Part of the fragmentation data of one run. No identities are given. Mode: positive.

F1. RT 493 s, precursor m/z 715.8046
99.0787 149
102.0657 725
117.0899 154
124.0797 583
131.0696 150
133.0850 999
144.0764 272
146.0935 208
155.0989 165
166.0900 144
168.1074 170
177.1120 589
199.1247 140
210.1153 89

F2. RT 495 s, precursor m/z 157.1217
115.0534 999
116.0579 111
126.0462 178
127.0529 245
128.0604 677
129.0439 128
129.0691 517
143.0710 124
144.0794 113
152.0604 288
153.0683 598
154.0752 217
155.0595 596
155.0845 421

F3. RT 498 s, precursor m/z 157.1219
102.0464 71
105.0437 85
115.0526 637
116.0586 90
126.0454 93
127.0546 418
128.0609 999
129.0428 87
129.0672 695
152.0626 355
153.0690 796
154.0760 266
155.0590 369
155.0844 974

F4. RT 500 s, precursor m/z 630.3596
102.0662 736
117.0901 149
124.0796 617
131.0695 65
133.0849 999
134.0882 103
144.0758 194
146.0933 331
155.0982 158
166.0897 197
168.1066 99
177.1120 499
188.1031 137
221.1385 105

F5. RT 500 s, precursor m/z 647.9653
102.0661 647
117.0902 92
124.0798 527
131.0692 67
133.0850 999
144.0761 214
146.0930 369
155.0987 131
166.0902 122
168.1067 99
177.1118 360
188.1029 126
190.1197 60
221.1384 148

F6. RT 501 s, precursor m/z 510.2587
102.0664 27
103.0527 72
105.0687 19
121.0637 999
122.0670 77
131.0481 149
133.0851 28
138.0903 25
142.0856 21
207.1130 47
226.1224 53
268.1328 131
269.1132 43
269.1354 23

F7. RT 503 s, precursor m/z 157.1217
105.0450 78
115.0533 749
116.0571 119
126.0451 113
127.0538 513
128.0608 999
129.0683 517
145.0644 94
151.0520 97
152.0616 438
153.0695 852
154.0764 334
155.0595 439
155.0840 743

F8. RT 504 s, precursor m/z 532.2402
102.0664 999
105.0316 105
111.0708 149
121.0616 119
124.0795 454
131.0477 149
133.0851 807
146.0930 498
155.0979 267
168.1064 97
177.1134 201
262.1232 97
290.1075 127
532.2422 799

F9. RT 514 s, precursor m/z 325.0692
98.9827 138
225.0908 195
238.0626 155
251.0665 184
266.0587 309
281.0810 977
282.0354 123
282.0842 190
296.0500 234
296.1040 172
297.0570 625
299.0332 128
311.0737 291
312.0818 999

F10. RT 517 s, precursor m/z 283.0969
184.0518 186
212.0468 211
227.0339 83
240.0417 222
241.0491 202
242.0564 128
250.0625 412
251.0673 86
267.0654 73
268.0728 610
269.0757 107
270.0523 999
271.0561 138
283.0962 831

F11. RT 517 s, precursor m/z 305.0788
98.9820 282
105.0691 999
120.0854 261
122.0951 261
132.9612 309
136.9722 550
178.9476 309
184.0511 268
212.0458 342
226.0263 382
230.9685 268
267.0592 268
275.0340 302
287.0527 255

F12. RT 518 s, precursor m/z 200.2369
98.0589 999
100.0741 337
115.0528 408
117.0676 266
117.9343 225
124.1112 374
125.1136 258
128.0617 419
137.0686 206
154.0729 849
155.0836 606
169.1354 284
197.1246 408
200.2364 370

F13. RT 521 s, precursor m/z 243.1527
95.0841 96
98.0608 84
99.0609 82
103.0522 234
104.0538 66
105.0689 999
106.0723 132
117.0690 92
120.0795 267
154.0727 219
155.0880 84
212.0802 140
225.0944 74
240.1001 130

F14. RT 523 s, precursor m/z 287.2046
105.0681 54
184.0514 216
199.0392 73
212.0465 230
213.0530 66
227.0344 89
240.0413 241
241.0491 266
242.0563 159
255.0659 65
269.0440 95
270.0522 977
271.0559 174
285.0755 999

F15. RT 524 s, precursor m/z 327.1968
110.0689 166
112.0869 172
120.0807 166
121.0650 267
126.0562 172
126.0988 232
131.0482 383
152.9454 197
198.0677 267
205.9617 207
207.1008 172
285.0694 232
285.2346 166
327.1975 999

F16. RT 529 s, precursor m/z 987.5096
121.0639 859
122.0675 67
131.0486 123
133.0848 56
138.0911 31
209.1284 143
226.1219 135
253.1184 33
268.1329 999
269.1363 163
357.1809 87
494.2638 729
495.2677 230
496.2708 37

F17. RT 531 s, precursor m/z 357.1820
103.0516 392
114.0557 215
131.0491 331
155.0862 208
267.0083 245
269.1101 221
273.0700 227
282.1024 533
292.0858 245
293.0323 208
306.0303 270
310.0967 999
311.0980 208
328.1075 264

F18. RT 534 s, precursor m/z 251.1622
103.0527 163
107.0479 669
121.0278 62
123.0431 110
135.0433 786
152.0611 379
165.0697 319
166.0773 128
167.0855 333
176.0623 78
177.0697 224
195.0804 220
213.0910 999
214.0946 60

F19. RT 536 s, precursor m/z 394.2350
112.0375 229
119.0834 160
128.0720 169
134.9565 257
137.0546 136
149.0221 999
192.9548 144
210.9685 165
254.2487 233
293.0298 148
293.0471 213
345.0262 185
370.1089 189
383.0735 173

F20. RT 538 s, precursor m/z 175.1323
101.0021 999
109.0725 201
115.0539 449
115.9455 201
117.0686 838
119.0862 208
128.0606 476
129.0683 349
129.9281 208
130.0601 302
136.0633 302
143.0772 235
155.0597 342
158.0967 201

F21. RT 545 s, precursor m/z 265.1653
98.9745 602
107.0846 973
110.0038 196
110.9747 360
119.0841 761
123.0380 365
128.0606 254
131.0853 370
134.0913 211
135.0816 999
136.9321 243
152.0699 196
176.9860 317
183.0929 333

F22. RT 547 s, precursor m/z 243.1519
95.0469 87
98.0597 178
103.0534 332
105.0681 999
107.0842 352
119.0830 89
120.0802 317
124.0356 89
135.0777 141
153.0702 117
154.0727 532
169.0758 102
180.9837 106
240.1005 259

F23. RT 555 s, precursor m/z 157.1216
100.9902 102
102.9429 123
108.0670 118
115.0532 251
116.0586 160
117.0670 320
121.0096 347
125.9573 150
127.0508 139
130.0638 112
141.0707 128
143.0731 347
144.0797 999
155.0589 267

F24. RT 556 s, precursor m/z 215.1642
98.0585 383
103.0523 140
107.0483 999
115.0945 147
132.0190 206
135.0436 470
138.1301 130
141.0680 157
152.0606 680
165.0699 506
167.0859 315
176.0618 166
177.0686 291
195.0785 170

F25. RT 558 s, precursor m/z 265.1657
103.0533 153
105.0686 91
107.0483 520
129.0694 96
135.0432 697
152.0615 143
165.0692 155
166.0770 103
167.0857 246
177.0683 103
195.0801 140
212.0840 87
213.0907 999
214.0952 69

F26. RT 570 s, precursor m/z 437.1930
102.0542 14
109.1004 11
119.0874 18
143.1182 16
166.0408 17
182.1523 32
228.1606 109
229.1631 30
263.9806 15
283.0764 12
303.1195 49
304.1237 18
305.1265 16
437.1930 999

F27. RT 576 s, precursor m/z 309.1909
105.0686 145
116.9645 98
117.0698 95
119.0841 105
120.0809 132
131.0462 118
136.9729 999
153.9566 125
154.9847 240
157.0800 111
161.1082 101
168.0737 111
170.9866 105
229.0889 108

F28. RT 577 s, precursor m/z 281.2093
103.0525 128
107.0478 488
121.0277 97
135.0435 591
152.0610 115
165.0701 145
167.0857 140
177.0687 96
195.0812 89
213.0909 999
214.0944 99
220.0889 123
225.0908 107
270.0510 92

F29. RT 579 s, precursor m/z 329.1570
117.0721 194
141.0696 36
154.0762 19
155.0833 18
178.0775 37
179.0856 94
182.0740 18
197.0966 29
213.0899 17
225.0911 999
226.0941 132
227.0989 27
325.2006 22
329.1545 20

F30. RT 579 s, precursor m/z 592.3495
102.0664 78
117.0900 44
124.0792 78
133.0853 146
146.0926 38
166.0905 29
177.1119 56
283.1707 24
321.1432 27
562.3920 17
564.3574 34
590.3884 999
590.4907 21
592.3502 811

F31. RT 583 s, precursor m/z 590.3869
102.0664 794
115.0746 96
117.0899 210
124.0800 678
133.0851 999
134.0881 105
144.0764 162
146.0931 264
166.0895 88
168.1075 135
177.1118 338
190.1192 93
299.2573 130
590.3886 212

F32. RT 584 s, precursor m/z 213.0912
98.0585 999
107.0467 158
112.0249 119
114.0913 175
115.0520 82
127.0846 145
138.1256 268
140.0480 104
154.0728 290
155.1531 93
167.0602 80
180.0382 112
183.1505 108
211.1438 316

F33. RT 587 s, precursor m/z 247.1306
98.0580 842
103.0546 180
105.0687 999
106.0726 247
107.0843 230
109.1004 196
112.0836 196
120.0799 561
130.9999 191
145.0888 185
154.0708 584
168.9176 241
172.1114 185
178.0746 270

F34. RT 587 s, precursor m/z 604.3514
99.0791 151
102.0662 717
115.0749 85
117.0905 259
124.0796 568
133.0851 999
144.0763 190
146.0930 271
155.0982 135
166.0901 183
168.1076 96
177.1122 397
188.1040 86
221.1385 104

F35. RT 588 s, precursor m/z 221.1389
95.0482 281
97.0275 224
105.0328 107
109.0252 107
109.0641 86
111.0444 98
112.0523 91
127.0382 88
127.1120 119
137.0598 91
140.0464 999
141.0537 89
153.0536 100
197.1541 114

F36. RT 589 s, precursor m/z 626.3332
99.0786 113
102.0660 768
115.0748 112
117.0900 282
124.0798 533
133.0850 999
144.0766 186
146.0931 306
155.0983 118
166.0899 149
177.1124 421
188.1043 98
221.1385 91
622.3928 125

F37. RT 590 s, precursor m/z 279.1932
95.0839 276
98.0576 155
155.0603 166
191.0865 522
192.0923 999
201.0454 192
203.0867 511
203.1302 181
220.0887 448
221.0921 321
260.1287 491
261.1326 195
276.1620 700
279.1930 850

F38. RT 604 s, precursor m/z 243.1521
95.0471 111
98.0587 72
103.0527 90
104.0562 104
105.0689 999
109.0979 133
119.0844 78
120.0795 285
121.0850 106
136.9298 74
137.1292 76
154.0720 377
165.0684 149
181.9968 90

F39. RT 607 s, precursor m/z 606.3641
102.0661 259
115.0747 29
117.0895 102
124.0798 197
133.0850 402
144.0763 76
146.0935 116
155.0986 52
166.0892 50
177.1126 128
188.1029 46
221.1384 30
604.4034 171
606.3655 999

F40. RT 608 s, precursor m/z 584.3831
102.0662 594
124.0798 412
133.0853 756
146.0926 271
177.1126 321
199.1800 652
213.1602 258
217.1363 307
227.1752 999
233.1647 299
245.1320 495
261.1597 327
340.2593 394
358.2162 523

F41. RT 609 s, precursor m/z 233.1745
95.0475 272
98.0586 188
105.1005 141
107.0477 235
125.0706 178
133.1016 162
135.0809 241
152.0205 194
175.0311 146
179.1064 999
180.1069 214
189.0916 225
211.9889 188
227.9293 241

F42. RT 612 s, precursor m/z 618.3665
102.0657 547
117.0903 282
120.0798 578
124.0800 645
133.0856 912
217.1371 609
227.1747 397
233.1650 406
245.1322 531
261.1589 999
297.1839 407
374.2448 421
505.2864 301
615.3558 276

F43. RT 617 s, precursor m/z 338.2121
96.9716 63
151.0517 51
154.9984 74
176.0711 79
197.9668 58
199.1514 58
235.0758 59
236.0840 52
238.0896 58
247.1552 112
252.1046 74
323.1859 62
325.6653 56
338.2104 999

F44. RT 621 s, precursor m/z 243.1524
98.0587 236
103.0534 125
105.0694 999
106.0702 120
112.0489 102
120.0793 487
122.0948 115
140.0459 172
142.0214 133
153.0536 146
154.0738 243
211.0725 108
239.1637 599
240.1676 571

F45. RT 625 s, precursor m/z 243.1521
95.0847 96
98.0588 240
103.0529 352
105.0696 999
116.0600 68
120.0793 418
137.0778 68
154.0728 254
181.0792 77
188.9468 91
191.0717 110
204.1201 75
239.1635 138
240.1012 126

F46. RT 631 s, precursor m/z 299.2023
105.0686 999
120.9950 118
123.0443 386
137.0584 144
149.0612 136
168.9909 121
173.0577 159
184.0525 136
191.0859 118
207.1373 362
208.1410 115
213.0877 124
240.0447 165
299.2001 156

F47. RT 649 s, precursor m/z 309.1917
95.0498 157
97.0988 153
103.0537 266
105.0693 999
107.0462 188
123.0442 247
135.0402 145
137.0600 192
141.0568 235
187.0799 145
206.9701 149
213.0921 243
221.1542 482
271.1685 165

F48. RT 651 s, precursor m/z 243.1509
98.0582 439
103.0533 344
105.0685 999
112.9569 111
116.0617 142
120.0796 307
122.0958 149
131.0017 132
132.9842 111
154.0731 351
165.0710 236
197.0808 118
239.1633 98
240.0990 155

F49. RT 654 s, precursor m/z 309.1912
103.0520 49
105.0684 79
106.0643 55
123.0423 71
124.1169 79
133.0830 52
136.9310 109
136.9722 65
137.0601 67
152.0056 59
233.9461 54
237.1101 52
307.2230 999
307.2927 64

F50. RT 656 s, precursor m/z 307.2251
97.9943 68
107.0829 61
121.0112 161
122.0132 81
153.9988 64
157.0501 64
169.0114 81
175.9203 61
193.1565 61
209.0796 61
215.9765 76
238.8890 68
286.1711 76
307.2261 999

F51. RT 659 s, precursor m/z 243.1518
95.0839 40
105.0692 89
115.0535 145
116.0596 51
117.0689 999
118.0729 57
120.0780 30
128.0619 77
129.0686 176
131.0846 684
132.0878 75
141.0696 41
143.0852 107
157.1008 44

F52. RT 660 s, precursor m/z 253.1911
95.0464 182
95.0840 310
97.0633 468
107.0481 255
109.0286 221
123.0427 329
125.0216 306
125.0584 426
135.0473 255
140.0449 898
153.0545 724
165.0561 209
166.0605 643
251.1646 999

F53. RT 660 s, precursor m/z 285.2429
95.0840 166
105.0680 60
109.1018 52
113.0939 76
121.0124 44
123.1146 71
133.1023 109
171.0074 60
180.0092 45
180.0807 999
181.0877 216
196.0762 53
220.0839 65
270.0551 116

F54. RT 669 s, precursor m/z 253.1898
95.0474 386
95.0845 409
99.0423 142
105.0680 336
107.0500 160
109.0617 165
111.0435 153
112.0499 187
127.0403 194
137.0571 203
140.0461 999
141.0533 187
153.0556 194
225.1832 194

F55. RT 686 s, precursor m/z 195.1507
98.0587 917
99.0606 200
106.0639 200
107.0473 227
108.0508 165
113.9427 186
116.9716 200
117.0559 165
126.0762 158
134.9329 172
135.0431 427
153.0702 269
154.0737 999
169.1347 241

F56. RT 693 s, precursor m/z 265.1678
97.0251 340
98.9853 184
103.0501 248
105.0685 200
109.0269 184
109.0651 189
109.0992 238
116.0572 189
127.0390 286
137.1008 211
140.0470 999
153.0560 330
154.0629 221
176.1174 184

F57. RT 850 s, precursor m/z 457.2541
104.9811 145
134.0273 461
147.1167 999
161.1329 149
184.8881 173
306.1258 212
344.1400 348
362.1881 310
363.1916 183
400.2045 491
418.2528 145
434.2522 469
434.7527 240
457.2518 190

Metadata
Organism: Photorhabdus or Xenorhabdus
Mass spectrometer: impact
Preparation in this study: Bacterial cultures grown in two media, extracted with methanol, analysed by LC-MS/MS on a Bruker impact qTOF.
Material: bacterial culture extract
Extract: methanol
Method: Bruker impact qTOF LC-MS/MS
Project: PhotoXeno Thai screen
